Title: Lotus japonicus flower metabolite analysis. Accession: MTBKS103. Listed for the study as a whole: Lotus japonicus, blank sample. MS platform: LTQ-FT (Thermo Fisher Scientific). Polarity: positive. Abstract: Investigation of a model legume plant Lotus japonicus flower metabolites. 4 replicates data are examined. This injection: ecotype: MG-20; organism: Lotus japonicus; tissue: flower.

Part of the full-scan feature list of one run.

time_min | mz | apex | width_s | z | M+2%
47.92 | 324.208 | 1.7e4 | 3 | - | -
47.95 | 207.157 | 9.5e4 | 3 | - | -
47.95 | 284.207 | 3.9e4 | 16 | - | -
47.97 | 305.156 | 9.8e4 | 3 | - | -
47.98 | 252.217 | 4.8e4 | 3 | - | -
47.98 | 329.237 | 1.7e4 | 4 | - | -
48.02 | 266.233 | 4.5e4 | 11 | - | -
48.03 | 344.228 | 1.9e4 | 14 | - | -
48.05 | 229.139 | 7.4e4 | 3 | - | -
48.08 | 249.206 | 4.9e4 | 7 | 1 | -
48.09 | 207.158 | 9.7e4 | 3 | - | -
48.13 | 271.188 | 6.5e4 | 9 | - | -
48.14 | 266.233 | 4.7e4 | 4 | - | -
48.17 | 256.174 | 8.5e4 | 3 | - | -
48.17 | 207.161 | 8.0e4 | 3 | - | -
48.19 | 283.176 | 3.9e4 | 3 | - | -
48.19 | 266.233 | 4.9e4 | 8 | - | -
48.21 | 388.256 | 3.0e4 | 3 | - | -
48.22 | 249.206 | 4.5e4 | 5 | - | -
48.25 | 344.227 | 6.1e4 | 3 | - | -
48.26 | 271.188 | 6.4e4 | 4 | - | -
48.27 | 284.207 | 3.5e4 | 7 | - | -
48.28 | 293.212 | 1.2e5 | 3 | - | -
48.30 | 285.211 | 2.1e4 | 2 | - | -
48.30 | 305.157 | 1.9e4 | 6 | - | -
48.34 | 271.188 | 6.9e4 | 5 | - | -
48.35 | 305.157 | 2.0e4 | 3 | - | -
48.38 | 217.103 | 1.4e5 | 3 | - | -
48.38 | 328.234 | 8.5e4 | 3 | - | -
48.41 | 329.237 | 1.6e4 | 5 | - | -
48.43 | 271.188 | 6.9e4 | 8 | - | -
48.45 | 266.233 | 5.1e4 | 13 | - | -
48.45 | 261.131 | 2.0e4 | 22 | - | -
48.46 | 249.206 | 5.0e4 | 11 | - | -
48.49 | 277.214 | 3.4e4 | 2 | - | -
48.51 | 207.158 | 9.0e4 | 3 | - | -
48.54 | 239.147 | 6.6e4 | 3 | - | -
48.59 | 323.222 | 3.4e4 | 3 | - | -
48.60 | 284.208 | 1.3e5 | 3 | - | -
48.60 | 295.268 | 3.5e4 | 3 | - | -
48.64 | 240.180 | 5.1e4 | 3 | - | -
48.64 | 266.233 | 4.6e4 | 9 | - | -
48.68 | 252.215 | 3.5e4 | 3 | - | -
48.68 | 323.221 | 2.7e4 | 3 | - | -
48.70 | 349.182 | 4.4e4 | 3 | - | -
48.78 | 272.193 | 9.0e4 | 3 | - | -
48.78 | 249.206 | 4.9e4 | 8 | - | -
48.78 | 266.233 | 4.4e4 | 5 | - | -
48.79 | 285.208 | 1.7e4 | 3 | - | -
48.80 | 344.228 | 1.9e4 | 21 | - | -
48.83 | 240.180 | 4.8e4 | 3 | - | -
48.83 | 295.266 | 3.6e4 | 3 | - | -
48.89 | 272.190 | 7.5e4 | 3 | - | -
48.89 | 207.157 | 7.5e4 | 3 | - | -
48.89 | 239.148 | 5.1e4 | 3 | - | -
48.89 | 284.207 | 3.5e4 | 9 | - | -
48.94 | 250.210 | 4.4e4 | 3 | - | -
48.96 | 294.264 | 7.7e4 | 25 | - | -
48.97 | 240.182 | 3.8e4 | 3 | - | -
48.97 | 271.188 | 7.0e4 | 19 | - | -
48.99 | 283.176 | 3.2e4 | 3 | - | -
48.99 | 266.233 | 4.7e4 | 10 | - | -
49.02 | 239.147 | 6.8e4 | 3 | - | -
49.02 | 277.217 | 6.0e4 | 3 | - | -
49.04 | 249.206 | 5.1e4 | 16 | - | -
49.08 | 285.210 | 1.6e4 | 3 | - | -
49.10 | 328.232 | 5.7e4 | 4 | - | -
49.13 | 266.233 | 4.5e4 | 7 | - | -
49.15 | 271.188 | 7.1e4 | 10 | - | -
49.16 | 305.156 | 1.2e5 | 3 | - | -
49.18 | 328.232 | 8.0e4 | 3 | - | -
49.18 | 284.207 | 3.2e4 | 17 | - | -
49.19 | 207.156 | 9.1e4 | 3 | - | -
49.19 | 239.147 | 6.3e4 | 3 | - | -
49.21 | 249.206 | 5.7e4 | 11 | - | -
49.28 | 266.233 | 4.6e4 | 7 | - | -
49.29 | 239.149 | 6.1e4 | 3 | - | -
49.30 | 305.155 | 1.3e5 | 3 | - | -
49.30 | 328.233 | 6.2e4 | 7 | - | -
49.30 | 388.255 | 1.9e4 | 4 | - | -
49.31 | 261.131 | 2.3e4 | 30 | - | -
49.35 | 240.179 | 5.4e4 | 3 | - | -
49.36 | 344.228 | 2.1e4 | 36 | - | -
49.37 | 217.105 | 1.3e5 | 3 | - | -
49.37 | 250.209 | 3.8e4 | 3 | - | -
49.37 | 329.236 | 1.7e4 | 2 | - | -
49.39 | 294.264 | 7.2e4 | 7 | - | -
49.40 | 240.181 | 5.1e4 | 4 | - | -
49.40 | 252.216 | 2.8e4 | 3 | - | -
49.40 | 249.206 | 4.3e4 | 5 | - | -
49.42 | 207.161 | 8.4e4 | 3 | - | -
49.45 | 306.159 | 2.8e4 | 3 | - | -
49.45 | 249.206 | 4.4e4 | 5 | - | -
49.46 | 284.208 | 9.1e4 | 3 | - | -
49.53 | 305.157 | 2.5e4 | 34 | - | -
49.56 | 252.217 | 4.2e4 | 5 | - | -
49.58 | 496.340 | 4.3e4 | 18 | 1 | -
49.61 | 300.202 | 8.3e4 | 4 | - | -
49.62 | 294.264 | 6.9e4 | 15 | - | -
49.64 | 249.206 | 4.8e4 | 4 | - | -
49.65 | 327.202 | 1.9e4 | 3 | - | -
49.65 | 301.206 | 1.7e4 | 4 | - | -
49.66 | 261.131 | 2.1e4 | 27 | - | -
49.67 | 306.160 | 3.1e4 | 3 | - | -
49.67 | 271.188 | 7.4e4 | 4 | - | -
49.69 | 249.206 | 4.9e4 | 3 | - | -
49.69 | 266.233 | 4.7e4 | 12 | - | -
49.70 | 239.151 | 6.6e4 | 3 | - | -
49.73 | 252.218 | 2.5e4 | 4 | - | -
49.74 | 249.206 | 5.5e4 | 5 | - | -
49.74 | 266.233 | 5.2e4 | 4 | - | -
49.74 | 284.207 | 3.1e4 | 19 | - | -
49.75 | 271.188 | 7.3e4 | 3 | - | -
49.76 | 240.180 | 5.6e4 | 4 | - | -
49.78 | 344.228 | 2.0e4 | 22 | - | -
49.80 | 285.211 | 2.0e4 | 3 | - | -
49.82 | 271.188 | 7.2e4 | 4 | - | -
49.86 | 240.178 | 5.8e4 | 3 | - | -
49.86 | 266.233 | 4.3e4 | 4 | 1 | -
49.89 | 207.161 | 8.4e4 | 3 | - | -
49.91 | 249.206 | 4.9e4 | 11 | 1 | -
49.91 | 261.131 | 2.3e4 | 11 | - | -
49.94 | 217.106 | 1.2e5 | 3 | - | -
49.97 | 272.193 | 6.8e4 | 2 | - | -
49.97 | 271.188 | 7.6e4 | 8 | - | -
50.15 | 280.993 | 1.5e4 | 6 | - | -
